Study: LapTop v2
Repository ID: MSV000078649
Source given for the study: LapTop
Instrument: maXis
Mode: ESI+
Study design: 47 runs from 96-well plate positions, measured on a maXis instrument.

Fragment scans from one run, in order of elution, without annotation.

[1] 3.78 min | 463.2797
[
319.1730, 0.174
307.1689, 0.168
283.1704, 0.246
213.1275, 0.142
190.1275, 0.156
189.1273, 0.210
187.1116, 0.386
174.0608, 0.172
173.0592, 0.684
147.0806, 0.332
145.0638, 0.371
144.0599, 0.166
133.0646, 0.331
131.0497, 0.665
128.0604, 0.164
121.0661, 0.163
115.0549, 0.154
107.0497, 1.000
]

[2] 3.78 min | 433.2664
[
361.1776, 0.117
349.1827, 0.129
307.1686, 0.185
203.0691, 0.177
187.1116, 0.156
185.0611, 0.211
173.0975, 0.184
173.0594, 0.240
171.0803, 0.130
159.0813, 0.135
157.0647, 0.248
149.0601, 0.149
147.0809, 0.215
145.0645, 0.230
133.0636, 0.239
131.0488, 0.737
121.0648, 0.213
107.0493, 1.000
]

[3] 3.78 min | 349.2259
[
347.1855, 0.682
333.1014, 0.941
331.1920, 0.976
293.1689, 0.871
218.1540, 0.765
209.0771, 0.835
194.1274, 0.694
173.1023, 0.647
173.0807, 0.670
173.0612, 0.811
171.0818, 0.765
158.9992, 0.623
155.0869, 0.635
149.0553, 0.835
145.0615, 1.000
131.0502, 0.612
107.0671, 0.694
107.0465, 0.905
]

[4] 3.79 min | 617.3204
[
615.2421, 1.000
613.4644, 0.101
501.1749, 0.110
485.2202, 0.138
365.1741, 0.114
336.1044, 0.142
335.0957, 0.525
317.1159, 0.232
316.1140, 0.129
291.1648, 0.181
275.0800, 0.110
181.0490, 0.124
175.1070, 0.108
167.0698, 0.136
145.0642, 0.110
131.0837, 0.124
129.0660, 0.111
107.0507, 0.171
]

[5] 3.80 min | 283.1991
[
211.0755, 0.262
207.0730, 0.062
206.0731, 0.049
199.0721, 0.047
197.0630, 0.052
193.0655, 0.068
181.0618, 0.062
179.0863, 0.081
178.0793, 0.048
168.1002, 0.055
166.0749, 0.057
165.0690, 0.205
152.0644, 0.057
147.0833, 0.096
132.0569, 0.055
108.0525, 0.120
107.0487, 1.000
105.0683, 0.086
]

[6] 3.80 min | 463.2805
[
349.1719, 0.204
225.0905, 0.252
215.0717, 0.177
213.0923, 0.211
211.0748, 0.389
197.0602, 0.271
174.0639, 0.230
173.0967, 0.185
173.0602, 0.499
171.0790, 0.172
149.0614, 0.203
147.0813, 0.309
145.0653, 0.330
144.0574, 0.201
133.0640, 0.225
131.0477, 0.792
108.0544, 0.199
107.0494, 1.000
]

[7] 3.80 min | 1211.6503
[
749.3010, 0.031
619.2632, 0.089
618.2590, 0.394
617.2581, 1.000
616.2446, 0.144
615.2419, 0.363
]

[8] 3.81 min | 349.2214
[
306.7446, 0.583
263.0718, 0.677
256.8073, 0.552
211.1441, 0.583
189.0714, 0.573
173.0587, 0.542
171.0841, 0.552
162.0732, 0.594
153.8366, 0.781
153.0553, 0.604
151.0402, 0.583
148.1411, 0.552
147.0840, 0.656
137.0527, 0.552
109.1035, 0.542
109.0662, 1.000
107.0507, 0.542
105.0716, 0.969
]

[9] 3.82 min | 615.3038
[
613.3571, 0.502
485.2110, 0.478
442.1546, 0.673
441.1969, 0.327
441.1525, 1.000
363.1741, 0.337
357.1334, 0.664
342.0970, 0.434
335.0872, 0.688
275.0706, 0.371
209.0810, 0.386
191.1056, 0.381
189.1260, 0.376
175.0782, 0.532
167.0717, 0.683
151.0778, 0.356
121.0637, 0.410
107.0465, 0.468
]

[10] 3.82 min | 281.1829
[
225.0941, 0.224
223.0778, 0.199
212.0803, 0.373
211.0776, 0.583
199.0754, 0.246
198.0653, 0.271
197.0607, 0.727
194.0729, 0.210
183.0792, 0.530
181.0625, 0.370
178.0772, 0.356
169.0602, 0.265
165.0707, 0.787
153.0666, 0.337
152.0626, 0.273
132.0572, 0.213
131.0492, 0.235
107.0483, 1.000
]

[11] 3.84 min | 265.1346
[
217.0851, 0.184
191.0671, 0.160
190.0622, 1.000
173.0603, 0.421
160.0501, 0.159
159.0425, 0.208
157.0580, 0.240
155.0608, 0.253
147.0441, 0.484
145.0648, 0.375
131.0489, 0.170
128.0615, 0.341
127.0548, 0.233
117.0692, 0.274
116.0585, 0.183
115.0547, 0.952
103.0546, 0.201
102.0473, 0.177
]

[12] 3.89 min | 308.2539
[
291.2138, 0.177
290.2121, 1.000
290.1596, 0.159
262.2162, 0.252
240.0779, 0.180
204.1386, 0.226
192.1384, 0.212
187.1140, 0.159
181.0479, 0.244
179.1337, 0.249
178.1250, 0.272
160.1126, 0.180
149.0981, 0.255
136.0752, 0.391
123.0674, 0.212
122.0590, 0.832
107.0546, 0.171
91.0519, 0.217
]
